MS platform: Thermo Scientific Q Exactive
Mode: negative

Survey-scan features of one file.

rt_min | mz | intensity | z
14.36 | 511.146 | 2.5e5 | -
14.36 | 350.869 | 2.5e5 | -
14.36 | 394.859 | 2.1e5 | -
14.36 | 296.882 | 2.1e5 | -
14.36 | 354.924 | 1.7e5 | -
14.36 | 238.994 | 1.5e5 | -
14.36 | 159.939 | 1.3e5 | -
14.36 | 412.167 | 1.2e5 | -
14.36 | 134.943 | 9.6e4 | -
14.36 | 609.124 | 7.8e4 | -
14.36 | 216.994 | 7.5e4 | -
14.36 | 335.138 | 6.3e4 | -
14.36 | 396.838 | 6.2e4 | -
14.36 | 336.836 | 6.0e4 | -
14.36 | 454.899 | 6.0e4 | -
14.36 | 549.102 | 5.6e4 | -
14.36 | 298.880 | 4.9e4 | -
14.36 | 648.854 | 4.4e4 | -
14.36 | 292.827 | 4.4e4 | -
14.36 | 121.014 | 4.4e4 | -
14.36 | 299.989 | 4.1e4 | -
14.36 | 686.810 | 4.0e4 | -
14.39 | 408.911 | 4.4e5 | 1
14.39 | 236.861 | 4.3e5 | -
14.39 | 450.921 | 2.8e5 | 1
14.39 | 256.947 | 2.7e5 | -
14.39 | 334.838 | 2.4e5 | -
14.39 | 490.856 | 1.8e5 | -
14.39 | 452.901 | 1.7e5 | -
14.39 | 374.949 | 1.4e5 | -
14.39 | 352.146 | 1.3e5 | -
14.39 | 506.887 | 1.0e5 | -
14.39 | 492.836 | 9.9e4 | -
14.39 | 432.815 | 9.2e4 | -
14.39 | 550.877 | 9.0e4 | -
14.39 | 160.968 | 8.8e4 | -
14.39 | 448.846 | 8.5e4 | -
14.39 | 159.965 | 8.2e4 | -
14.39 | 336.971 | 8.1e4 | -
14.39 | 388.911 | 8.1e4 | -
14.39 | 588.833 | 7.9e4 | -
14.39 | 314.980 | 7.8e4 | -
14.39 | 214.955 | 7.7e4 | -
14.39 | 150.002 | 6.6e4 | -
14.39 | 280.043 | 6.2e4 | -
14.39 | 590.813 | 6.0e4 | -
14.39 | 196.926 | 5.3e4 | -
14.39 | 548.898 | 5.1e4 | -
14.39 | 510.143 | 5.0e4 | -
14.39 | 298.861 | 4.1e4 | -
14.41 | 290.934 | 1.1e5 | -
14.41 | 492.854 | 7.2e4 | -
14.41 | 434.794 | 6.1e4 | -
14.41 | 95.986 | 6.0e4 | -
14.41 | 328.890 | 6.0e4 | -
14.41 | 396.857 | 5.7e4 | -
14.41 | 130.060 | 5.6e4 | -
14.41 | 97.977 | 5.4e4 | -
14.41 | 356.903 | 4.8e4 | -
14.41 | 299.002 | 4.0e4 | -
14.41 | 314.005 | 4.0e4 | -
14.43 | 192.957 | 2.9e5 | -
14.43 | 254.890 | 1.1e5 | -
14.43 | 238.859 | 9.1e4 | -
14.43 | 336.817 | 5.5e4 | -
14.43 | 160.001 | 5.4e4 | -
14.43 | 294.960 | 5.3e4 | -
14.46 | 106.041 | 6.9e4 | -
14.48 | 77.015 | 1.3e5 | -
14.55 | 160.949 | 2.7e5 | -
14.60 | 116.959 | 1.6e5 | -
14.60 | 120.012 | 6.4e4 | -
14.62 | 155.065 | 7.4e4 | -
14.69 | 161.944 | 7.0e4 | -
14.69 | 255.013 | 5.6e4 | -
14.69 | 157.005 | 4.8e4 | -
14.72 | 162.939 | 2.4e5 | -
14.72 | 76.970 | 2.0e5 | -
14.72 | 95.980 | 1.1e5 | -
14.72 | 117.955 | 6.5e4 | -
14.72 | 93.046 | 5.5e4 | -
14.74 | 220.887 | 1.1e5 | -
14.74 | 236.918 | 9.2e4 | -
14.74 | 96.969 | 8.2e4 | -
14.74 | 270.003 | 6.9e4 | -
14.74 | 318.864 | 6.1e4 | -
14.74 | 248.072 | 4.2e4 | -
14.77 | 141.070 | 3.6e5 | -
14.77 | 136.891 | 2.3e5 | -
14.77 | 189.013 | 1.6e5 | -
14.77 | 278.929 | 1.2e5 | -
14.77 | 135.895 | 9.3e4 | -
14.77 | 302.890 | 8.2e4 | -
14.77 | 203.028 | 8.0e4 | -
14.77 | 96.977 | 7.7e4 | -
14.79 | 156.928 | 1.6e5 | -
14.79 | 116.972 | 1.3e5 | -
14.79 | 188.905 | 7.1e4 | -
14.79 | 204.913 | 5.6e4 | -
14.81 | 220.944 | 1.9e5 | -
14.81 | 112.985 | 1.2e5 | -
14.81 | 144.975 | 1.1e5 | -
14.81 | 286.916 | 9.7e4 | -
14.81 | 192.911 | 4.1e4 | -
14.84 | 260.998 | 4.2e5 | -
14.84 | 262.955 | 3.8e5 | -
14.84 | 99.926 | 3.2e5 | -
14.84 | 114.934 | 2.3e5 | -
14.84 | 196.983 | 2.0e5 | -
14.84 | 159.939 | 1.8e5 | -
14.84 | 100.985 | 1.6e5 | -
14.84 | 195.905 | 1.6e5 | -
14.84 | 162.960 | 1.1e5 | -
14.84 | 302.947 | 1.0e5 | -
14.84 | 118.927 | 9.7e4 | -
14.84 | 188.939 | 9.2e4 | -
14.84 | 272.883 | 7.0e4 | -
14.84 | 310.935 | 5.4e4 | -
14.84 | 156.028 | 4.4e4 | -
14.86 | 278.986 | 4.2e5 | -
14.86 | 344.958 | 2.8e5 | -
14.86 | 101.981 | 2.7e5 | -
14.86 | 232.979 | 2.2e5 | -
14.86 | 270.942 | 1.9e5 | -
14.86 | 352.945 | 1.9e5 | -
14.86 | 232.924 | 1.7e5 | -
14.86 | 313.171 | 1.6e5 | -
14.86 | 278.000 | 1.6e5 | -
14.86 | 258.986 | 1.4e5 | -
14.86 | 173.957 | 1.2e5 | -
14.86 | 384.950 | 1.0e5 | -
14.86 | 235.953 | 9.7e4 | -
14.86 | 466.953 | 6.1e4 | -
14.86 | 174.954 | 5.9e4 | -
14.86 | 122.025 | 4.2e4 | -
14.88 | 426.961 | 2.5e5 | -
14.88 | 120.016 | 2.1e5 | -
14.88 | 434.948 | 2.1e5 | -
14.88 | 299.006 | 1.6e5 | -
14.88 | 235.181 | 9.8e4 | -
14.88 | 178.983 | 8.2e4 | -
14.88 | 197.993 | 6.6e4 | -
14.88 | 168.066 | 6.2e4 | -
14.88 | 556.943 | 5.8e4 | -
14.91 | 508.963 | 2.3e5 | -
14.91 | 343.001 | 1.9e5 | -
14.91 | 245.097 | 1.1e5 | -
14.91 | 548.956 | 1.0e5 | -
14.91 | 381.009 | 9.9e4 | -
14.91 | 136.991 | 9.8e4 | -
14.91 | 322.000 | 9.1e4 | -
14.91 | 215.015 | 8.3e4 | -
14.91 | 395.173 | 4.8e4 | -
14.93 | 166.983 | 4.0e5 | -
14.93 | 516.951 | 3.4e5 | -
14.93 | 442.992 | 3.1e5 | -
14.93 | 197.048 | 3.0e5 | -
14.93 | 524.995 | 1.7e5 | -
14.93 | 265.074 | 1.7e5 | -
14.93 | 494.969 | 1.5e5 | -
14.93 | 330.999 | 1.5e5 | -
14.93 | 227.004 | 1.5e5 | -
14.93 | 137.027 | 1.5e5 | -
14.93 | 262.876 | 1.4e5 | -
14.93 | 180.931 | 1.4e5 | -
14.93 | 369.980 | 1.2e5 | -
14.93 | 117.001 | 1.1e5 | -
14.93 | 350.044 | 1.1e5 | -
14.93 | 282.057 | 9.7e4 | -
14.93 | 524.966 | 9.5e4 | -
14.93 | 198.074 | 6.9e4 | -
14.93 | 248.997 | 4.8e4 | -
14.95 | 598.954 | 4.2e5 | -
14.95 | 201.020 | 3.1e5 | -
14.95 | 672.970 | 2.0e5 | -
14.95 | 267.090 | 1.6e5 | -
14.95 | 375.178 | 1.5e5 | -
14.95 | 268.041 | 1.3e5 | -
14.95 | 140.008 | 1.2e5 | -
14.95 | 463.968 | 1.1e5 | -
14.95 | 836.976 | 1.1e5 | -
14.98 | 658.975 | 3.7e5 | -
14.98 | 141.033 | 3.6e5 | -
14.98 | 140.992 | 3.0e5 | -
14.98 | 390.000 | 2.5e5 | -
14.98 | 647.971 | 2.5e5 | -
14.98 | 576.972 | 2.4e5 | -
14.98 | 639.955 | 2.1e5 | -
14.98 | 565.968 | 2.0e5 | -
14.98 | 636.993 | 1.6e5 | -
14.98 | 224.999 | 1.6e5 | -
14.98 | 203.032 | 1.5e5 | -
14.98 | 720.950 | 1.3e5 | -
14.98 | 113.993 | 1.3e5 | -
14.98 | 140.974 | 1.1e5 | -
14.98 | 638.947 | 1.1e5 | -
14.98 | 119.058 | 1.1e5 | -
14.98 | 322.995 | 1.1e5 | -
14.98 | 99.038 | 1.0e5 | -
14.98 | 141.056 | 1.0e5 | -
14.98 | 140.984 | 8.2e4 | -
15.00 | 141.041 | 4.0e5 | -
15.00 | 590.967 | 3.3e5 | -
15.00 | 822.980 | 3.3e5 | -
15.00 | 731.012 | 2.8e5 | -
15.00 | 141.048 | 2.4e5 | -
15.00 | 236.065 | 2.2e5 | -
15.00 | 754.973 | 2.1e5 | -
15.00 | 688.973 | 2.1e5 | -
15.00 | 225.994 | 2.0e5 | -
15.00 | 802.952 | 1.9e5 | -
15.00 | 156.001 | 1.7e5 | -
15.00 | 729.974 | 1.4e5 | -
15.00 | 425.004 | 1.4e5 | -
15.00 | 472.003 | 1.4e5 | -
15.00 | 141.195 | 1.4e5 | -
15.00 | 155.027 | 1.3e5 | -
15.00 | 623.981 | 6.6e4 | -
15.00 | 140.837 | 6.4e4 | -
15.00 | 118.975 | 5.9e4 | -
15.00 | 248.986 | 5.5e4 | -
15.02 | 545.972 | 4.2e5 | 2
15.02 | 740.978 | 3.1e5 | -
15.02 | 494.994 | 1.8e5 | -
15.02 | 111.020 | 1.7e5 | -
15.02 | 344.810 | 1.6e5 | -
15.02 | 82.003 | 1.5e5 | -
15.02 | 142.012 | 1.3e5 | -
15.03 | 803.962 | 2.9e5 | -
15.03 | 82.003 | 2.5e5 | -
15.03 | 606.970 | 1.9e5 | -
15.03 | 352.212 | 1.5e5 | -
15.03 | 125.993 | 1.3e5 | -
15.03 | 262.877 | 1.2e5 | -
15.03 | 263.149 | 1.2e5 | -
15.03 | 918.977 | 4.8e4 | -
15.04 | 118.969 | 3.6e5 | -
15.04 | 504.970 | 3.2e5 | -
15.04 | 140.009 | 1.9e5 | -
15.04 | 904.983 | 1.8e5 | -
15.04 | 345.221 | 1.6e5 | -
15.04 | 511.016 | 1.4e5 | -
15.04 | 181.087 | 1.3e5 | -
15.04 | 895.016 | 7.2e4 | -
15.04 | 426.737 | 5.0e4 | -
15.05 | 265.016 | 2.2e5 | -
15.05 | 944.507 | 2.1e5 | -
15.05 | 967.965 | 2.1e5 | -
15.05 | 345.219 | 1.7e5 | -
15.06 | 429.022 | 2.8e5 | -
15.06 | 534.994 | 1.5e5 | -
15.06 | 884.955 | 1.5e5 | -
15.06 | 404.003 | 1.3e5 | -
15.06 | 658.500 | 1.2e5 | -
15.06 | 966.957 | 6.4e4 | -
15.07 | 157.011 | 2.1e5 | -
15.07 | 927.967 | 1.7e5 | -
15.08 | 628.476 | 2.8e5 | -
15.08 | 874.484 | 2.7e5 | -
15.08 | 710.480 | 2.6e5 | -
15.08 | 471.008 | 2.2e5 | -
15.08 | 140.798 | 2.0e5 | -
15.08 | 845.465 | 1.5e5 | 2
15.08 | 722.460 | 1.4e5 | -
15.08 | 621.997 | 6.4e4 | -
15.09 | 659.001 | 3.3e5 | -
15.09 | 554.015 | 2.1e5 | -
15.09 | 183.013 | 1.8e5 | -
15.09 | 140.798 | 1.4e5 | -
15.09 | 222.982 | 7.2e4 | -
15.09 | 87.045 | 6.7e4 | -
15.09 | 305.081 | 5.9e4 | -
15.09 | 662.999 | 5.6e4 | -
15.09 | 538.019 | 5.4e4 | -
15.10 | 813.014 | 1.5e5 | -
15.10 | 180.932 | 1.4e5 | -
15.10 | 135.045 | 1.3e5 | -
15.10 | 636.018 | 1.3e5 | -
15.10 | 346.012 | 5.7e4 | -
15.10 | 245.097 | 5.1e4 | -
15.11 | 82.003 | 2.1e5 | -
15.11 | 669.979 | 1.8e5 | -
15.12 | 444.984 | 2.3e5 | -
15.12 | 340.990 | 7.1e4 | -
15.12 | 389.005 | 6.7e4 | -
15.13 | 141.044 | 1.8e5 | -
15.13 | 524.995 | 6.3e4 | -
15.14 | 100.010 | 1.9e5 | -
15.14 | 116.934 | 1.4e5 | -
15.14 | 306.198 | 1.8e5 | -
15.15 | 669.478 | 3.5e5 | -
15.15 | 534.493 | 2.9e5 | -
15.15 | 198.975 | 1.6e5 | -
15.15 | 755.993 | 1.5e5 | -
15.16 | 676.992 | 3.1e5 | -
15.16 | 673.027 | 3.1e5 | -
15.16 | 885.964 | 2.5e5 | 2
15.16 | 833.984 | 1.9e5 | -
15.16 | 292.011 | 1.7e5 | -
15.16 | 374.013 | 1.7e5 | -
15.16 | 621.009 | 1.6e5 | -
15.16 | 222.981 | 1.2e5 | -
15.16 | 386.938 | 9.1e4 | -
15.16 | 456.016 | 7.5e4 | -
15.16 | 511.016 | 7.5e4 | -
15.16 | 364.978 | 7.2e4 | -
15.16 | 507.007 | 6.7e4 | -
15.16 | 469.708 | 6.3e4 | -
15.16 | 92.975 | 6.2e4 | -
15.16 | 282.975 | 5.5e4 | -
15.17 | 863.005 | 2.9e5 | -
15.17 | 905.009 | 2.8e5 | -
15.17 | 731.012 | 2.7e5 | -
15.17 | 826.015 | 2.3e5 | -
15.17 | 662.009 | 2.2e5 | -
15.17 | 744.515 | 2.0e5 | -
15.17 | 904.983 | 1.9e5 | -
15.17 | 554.489 | 1.9e5 | -
15.17 | 721.959 | 1.7e5 | -
15.17 | 636.018 | 1.5e5 | -
15.17 | 92.034 | 7.9e4 | -
15.17 | 754.972 | 7.8e4 | -
15.17 | 675.037 | 6.8e4 | -
15.18 | 751.984 | 1.7e5 | -
15.18 | 199.170 | 1.4e5 | -
15.18 | 960.996 | 1.2e5 | -
15.18 | 810.527 | 6.9e4 | -
15.19 | 792.482 | 3.5e5 | -
15.19 | 867.517 | 1.5e5 | -
15.19 | 565.968 | 1.4e5 | -
15.19 | 305.083 | 1.4e5 | -
15.20 | 635.991 | 3.4e5 | -
15.20 | 974.029 | 2.9e5 | -
15.20 | 628.477 | 2.6e5 | -
15.20 | 196.994 | 2.4e5 | -
15.20 | 181.035 | 1.4e5 | -
15.20 | 134.047 | 1.1e5 | -
15.20 | 851.526 | 8.6e4 | -
15.20 | 97.026 | 8.3e4 | -
15.20 | 375.178 | 7.7e4 | -
15.21 | 225.026 | 3.0e5 | -
15.21 | 576.998 | 2.9e5 | -
15.21 | 699.000 | 2.9e5 | -
15.21 | 769.523 | 2.4e5 | -
15.21 | 605.016 | 1.8e5 | -
15.22 | 347.019 | 3.8e5 | -
15.22 | 674.537 | 2.8e5 | -
15.22 | 82.002 | 2.6e5 | -
15.22 | 915.486 | 2.4e5 | -
15.22 | 563.514 | 1.7e5 | -
15.22 | 223.057 | 1.3e5 | -
15.22 | 687.521 | 9.0e4 | -
15.22 | 176.983 | 7.4e4 | -
15.23 | 833.484 | 3.1e5 | -
15.23 | 633.538 | 2.9e5 | -
15.23 | 362.981 | 2.8e5 | -
15.23 | 526.987 | 1.5e5 | -
15.23 | 662.510 | 1.5e5 | -
15.23 | 636.492 | 1.4e5 | -
15.23 | 688.973 | 1.3e5 | -
15.24 | 769.022 | 4.4e5 | -
15.24 | 955.986 | 4.3e5 | 2
15.24 | 933.028 | 3.3e5 | -
15.24 | 592.027 | 2.9e5 | -
15.24 | 280.978 | 2.3e5 | -
15.24 | 728.523 | 2.2e5 | -
15.24 | 874.986 | 1.9e5 | -
15.24 | 996.987 | 1.6e5 | -
15.24 | 863.507 | 1.4e5 | -
15.24 | 304.968 | 9.0e4 | -
15.24 | 949.019 | 8.8e4 | -
15.25 | 781.003 | 3.7e5 | -
15.25 | 140.994 | 2.4e5 | -
15.25 | 908.017 | 2.3e5 | -
15.25 | 715.653 | 1.6e5 | -
15.25 | 282.975 | 7.4e4 | -
15.25 | 72.072 | 4.6e4 | -
15.26 | 867.016 | 2.1e5 | -
15.26 | 210.007 | 6.1e4 | -
15.27 | 144.024 | 4.2e5 | -
15.27 | 632.532 | 2.5e5 | -
15.27 | 155.032 | 2.0e5 | -
15.27 | 554.005 | 1.1e5 | -
15.28 | 914.984 | 4.0e5 | -
15.28 | 551.448 | 4.0e5 | -
15.28 | 662.010 | 2.4e5 | -
15.28 | 803.961 | 2.3e5 | -
15.28 | 904.507 | 1.5e5 | -
15.28 | 224.131 | 7.9e4 | -
15.28 | 717.018 | 2.3e5 | -
15.28 | 751.982 | 1.5e5 | -
15.28 | 388.272 | 1.5e5 | -
15.28 | 118.041 | 9.0e4 | -
15.28 | 669.002 | 5.7e4 | -
15.29 | 646.019 | 2.8e5 | -
15.29 | 919.998 | 2.3e5 | -
15.29 | 226.027 | 2.0e5 | -
15.29 | 223.916 | 1.4e5 | -
15.30 | 577.548 | 8.8e4 | -
15.30 | 141.177 | 6.5e4 | -
